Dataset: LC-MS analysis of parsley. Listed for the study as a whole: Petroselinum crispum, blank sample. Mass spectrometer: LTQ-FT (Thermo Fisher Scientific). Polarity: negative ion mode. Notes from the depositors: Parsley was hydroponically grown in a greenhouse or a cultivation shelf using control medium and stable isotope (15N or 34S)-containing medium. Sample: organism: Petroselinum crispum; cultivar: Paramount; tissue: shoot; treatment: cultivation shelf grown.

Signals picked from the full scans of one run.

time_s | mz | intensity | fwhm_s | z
2689 | 477.162 | 7.7e4 | 30 | -
2689 | 513.255 | 7.3e4 | 18 | -
2689 | 933.321 | 6.6e4 | 12 | -
2689 | 1019.459 | 6.0e4 | 12 | -
2689 | 511.242 | 5.0e4 | 18 | -
2689 | 851.288 | 4.5e4 | 39 | -
2689 | 693.277 | 4.3e4 | 22 | -
2689 | 839.293 | 3.7e4 | 12 | -
2689 | 849.345 | 3.7e4 | 13 | -
2689 | 515.178 | 3.1e4 | 12 | -
2689 | 345.154 | 2.6e4 | 12 | -
2691 | 927.277 | 1.3e5 | 14 | -
2691 | 759.215 | 1.1e5 | 10 | -
2691 | 599.256 | 1.1e5 | 17 | -
2691 | 879.352 | 7.7e4 | 11 | -
2691 | 875.316 | 7.1e4 | 34 | -
2691 | 525.184 | 6.8e4 | 14 | -
2694 | 937.269 | 7.4e4 | 11 | -
2696 | 717.117 | 1.3e5 | 17 | -
2696 | 615.193 | 5.2e4 | 22 | -
2696 | 305.016 | 4.5e4 | 27 | -
2699 | 1117.284 | 1.6e5 | 20 | -
2699 | 964.845 | 7.2e4 | 17 | -
2699 | 1120.618 | 7.2e4 | 22 | -
2699 | 545.115 | 7.0e4 | 28 | -
2699 | 880.991 | 6.6e4 | 17 | 2
2699 | 935.151 | 5.6e4 | 20 | -
2699 | 481.136 | 5.0e4 | 43 | -
2699 | 839.173 | 3.5e4 | 17 | -
2702 | 1351.368 | 1.2e5 | 20 | -
2702 | 325.093 | 1.0e5 | 22 | -
2702 | 1293.322 | 9.8e4 | 14 | -
2702 | 469.202 | 5.9e4 | 22 | -
2702 | 935.352 | 5.7e4 | 22 | -
2702 | 187.861 | 4.6e4 | 17 | -
2702 | 563.837 | 4.6e4 | 31 | -
2702 | 483.078 | 4.3e4 | 17 | -
2705 | 885.225 | 8.2e4 | 20 | -
2705 | 939.002 | 7.7e4 | 17 | -
2705 | 614.745 | 7.7e4 | 71 | -
2705 | 959.690 | 6.2e4 | 25 | -
2705 | 881.595 | 5.4e4 | 20 | -
2705 | 939.686 | 5.3e4 | 14 | -
2705 | 560.328 | 5.0e4 | 22 | -
2705 | 518.840 | 4.8e4 | 17 | -
2705 | 939.768 | 2.9e4 | 15 | -
2705 | 938.705 | 2.4e4 | 14 | -
2708 | 562.076 | 8.5e4 | 68 | -
2708 | 877.264 | 4.1e4 | 14 | -
2708 | 889.342 | 4.0e4 | 22 | -
2708 | 469.222 | 4.0e4 | 20 | -
2708 | 881.745 | 3.7e4 | 17 | -
2708 | 225.062 | 3.6e4 | 40 | -
2708 | 939.856 | 3.4e4 | 14 | -
2711 | 829.280 | 1.2e5 | 31 | -
2711 | 967.427 | 6.8e4 | 54 | -
2711 | 603.155 | 6.7e4 | 22 | -
2713 | 621.146 | 1.4e5 | 14 | 1
2713 | 1097.294 | 1.3e5 | 11 | -
2713 | 513.254 | 7.7e4 | 19 | -
2713 | 937.402 | 7.2e4 | 11 | -
2716 | 419.192 | 5.4e4 | 26 | -
2719 | 549.256 | 9.6e4 | 11 | -
2719 | 591.268 | 5.3e4 | 17 | -
2722 | 605.187 | 1.4e5 | 19 | 1
2725 | 1129.785 | 1.2e5 | 20 | 2
2725 | 869.718 | 8.5e4 | 24 | -
2725 | 519.215 | 8.3e4 | 46 | -
2725 | 561.199 | 7.7e4 | 50 | -
2725 | 845.438 | 5.4e4 | 12 | -
2725 | 609.263 | 2.3e4 | 24 | -
2728 | 847.216 | 1.4e5 | 23 | -
2728 | 1170.338 | 1.4e5 | 13 | -
2728 | 1120.634 | 6.0e4 | 23 | -
2731 | 750.209 | 7.2e4 | 34 | -
2731 | 747.093 | 6.6e4 | 62 | -
2735 | 1017.346 | 1.4e5 | 18 | -
2735 | 509.223 | 1.3e5 | 21 | -
2735 | 465.197 | 1.1e5 | 25 | -
2735 | 453.198 | 7.2e4 | 14 | -
2738 | 964.840 | 7.5e4 | 30 | -
2738 | 415.198 | 6.8e4 | 15 | -
2738 | 516.976 | 6.8e4 | 71 | -
2738 | 1124.129 | 6.6e4 | 22 | -
2738 | 677.026 | 6.1e4 | 59 | -
2738 | 609.027 | 3.8e4 | 28 | -
2738 | 615.795 | 3.4e4 | 22 | -
2738 | 608.972 | 3.1e4 | 15 | -
2742 | 1059.780 | 1.4e5 | 15 | -
2742 | 1053.327 | 9.8e4 | 21 | -
2742 | 769.392 | 6.9e4 | 22 | -
2742 | 415.160 | 5.6e4 | 22 | -
2750 | 427.124 | 1.4e5 | 21 | -
2750 | 983.342 | 6.4e4 | 17 | -
2753 | 1161.324 | 1.5e5 | 14 | 1
2753 | 975.234 | 5.2e4 | 17 | -
2753 | 225.062 | 3.4e4 | 54 | -
2756 | 769.384 | 1.1e5 | 46 | 1
2756 | 499.218 | 7.7e4 | 18 | -
2756 | 897.274 | 7.2e4 | 10 | -
2760 | 591.265 | 1.2e5 | 15 | 1
2760 | 767.368 | 9.1e4 | 24 | 1
2760 | 367.103 | 6.5e4 | 27 | -
2760 | 781.183 | 6.2e4 | 18 | 1
2760 | 803.261 | 5.7e4 | 18 | -
2760 | 900.287 | 5.5e4 | 13 | -
2760 | 325.092 | 3.2e4 | 21 | -
2763 | 543.171 | 1.6e5 | 15 | 1
2763 | 881.238 | 1.1e5 | 15 | -
2763 | 860.219 | 5.8e4 | 18 | -
2763 | 511.239 | 4.4e4 | 24 | -
2763 | 539.213 | 3.2e4 | 13 | -
2763 | 291.145 | 2.9e4 | 21 | -
2766 | 1021.282 | 1.1e5 | 18 | 1
2766 | 691.261 | 9.5e4 | 14 | 1
2766 | 1287.444 | 4.3e4 | 11 | -
2766 | 1257.431 | 3.1e4 | 21 | -
2768 | 1005.250 | 3.7e4 | 11 | -
2771 | 369.119 | 4.0e4 | 19 | -
2771 | 703.279 | 3.1e4 | 11 | -
2771 | 728.169 | 2.8e4 | 19 | -
2771 | 481.138 | 2.1e4 | 16 | -
2771 | 368.110 | 1.1e4 | 15 | -
2774 | 697.363 | 1.1e5 | 22 | 1
2774 | 933.268 | 7.3e4 | 35 | -
2774 | 325.129 | 6.4e4 | 22 | -
2774 | 371.135 | 5.7e4 | 25 | -
2774 | 621.311 | 1.4e4 | 13 | -
2777 | 455.214 | 9.2e4 | 17 | -
2777 | 605.188 | 4.5e4 | 17 | -
2777 | 409.208 | 3.7e4 | 14 | -
2777 | 779.336 | 2.5e4 | 20 | -
2777 | 407.193 | 2.3e4 | 20 | -
2782 | 325.039 | 1.3e5 | 25 | -
2782 | 901.201 | 7.3e4 | 17 | -
2782 | 695.350 | 6.1e4 | 17 | -
2782 | 387.130 | 3.2e4 | 14 | -
2782 | 341.123 | 2.3e4 | 20 | -
2785 | 979.274 | 8.9e4 | 25 | -
2785 | 1083.351 | 5.5e4 | 17 | -
2785 | 855.381 | 3.3e4 | 25 | -
2785 | 541.227 | 3.2e4 | 12 | -
2785 | 245.081 | 2.8e4 | 21 | -
2785 | 575.272 | 2.0e4 | 17 | -
2788 | 415.161 | 6.2e4 | 25 | -
2788 | 665.248 | 2.7e4 | 45 | -
2791 | 509.223 | 4.7e4 | 21 | -
2791 | 565.324 | 3.3e4 | 32 | -
2791 | 518.464 | 2.2e4 | 56 | -
2793 | 1484.885 | 9.6e4 | 11 | 2
2793 | 1250.302 | 6.4e4 | 32 | -
2793 | 1067.344 | 5.5e4 | 19 | -
2793 | 949.258 | 4.2e4 | 28 | -
2793 | 475.219 | 4.0e4 | 20 | -
2793 | 959.690 | 4.0e4 | 25 | -
2793 | 559.164 | 3.2e4 | 17 | -
2793 | 673.225 | 2.6e4 | 28 | -
2793 | 483.722 | 2.4e4 | 35 | -
2793 | 593.043 | 2.0e4 | 28 | -
2793 | 639.276 | 2.0e4 | 21 | -
2796 | 841.405 | 8.8e4 | 21 | 1
2796 | 964.839 | 5.2e4 | 34 | -
2799 | 479.214 | 8.9e4 | 16 | -
2799 | 629.127 | 6.2e4 | 32 | -
2799 | 634.185 | 1.9e4 | 12 | -
2799 | 518.842 | 1.9e4 | 27 | -
2802 | 1085.372 | 1.3e5 | 16 | -
2802 | 455.213 | 7.5e4 | 30 | -
2802 | 614.205 | 7.5e4 | 22 | -
2802 | 987.340 | 7.0e4 | 34 | -
2802 | 835.360 | 4.7e4 | 19 | -
2802 | 1051.369 | 4.0e4 | 16 | -
2802 | 768.368 | 2.4e4 | 49 | -
2802 | 621.318 | 1.4e4 | 24 | -
2802 | 639.002 | 1.3e4 | 18 | -
2806 | 911.415 | 6.9e4 | 19 | -
2806 | 482.188 | 4.9e4 | 14 | -
2806 | 567.339 | 3.7e4 | 34 | -
2806 | 633.258 | 3.2e4 | 34 | -
2806 | 533.189 | 2.8e4 | 17 | -
2809 | 1127.249 | 1.2e5 | 13 | 1
2809 | 855.389 | 8.4e4 | 21 | 1
2809 | 791.276 | 5.1e4 | 14 | -
2809 | 409.211 | 1.8e4 | 35 | -
2812 | 519.211 | 1.1e5 | 17 | -
2812 | 610.149 | 9.8e4 | 46 | 1
2812 | 489.103 | 6.9e4 | 14 | -
2812 | 801.411 | 5.1e4 | 18 | -
2812 | 501.234 | 2.9e4 | 50 | -
2815 | 475.124 | 4.7e4 | 18 | -
2815 | 607.333 | 3.4e4 | 18 | -
2815 | 373.186 | 3.1e4 | 18 | -
2815 | 1120.621 | 2.2e4 | 41 | -
2815 | 409.204 | 1.7e4 | 35 | -
2819 | 593.279 | 1.3e5 | 21 | 1
2819 | 573.181 | 1.0e5 | 21 | -
2819 | 1300.288 | 8.6e4 | 15 | -
2819 | 599.255 | 4.3e4 | 19 | -
2819 | 841.414 | 3.4e4 | 22 | 1
2819 | 459.223 | 2.7e4 | 25 | -
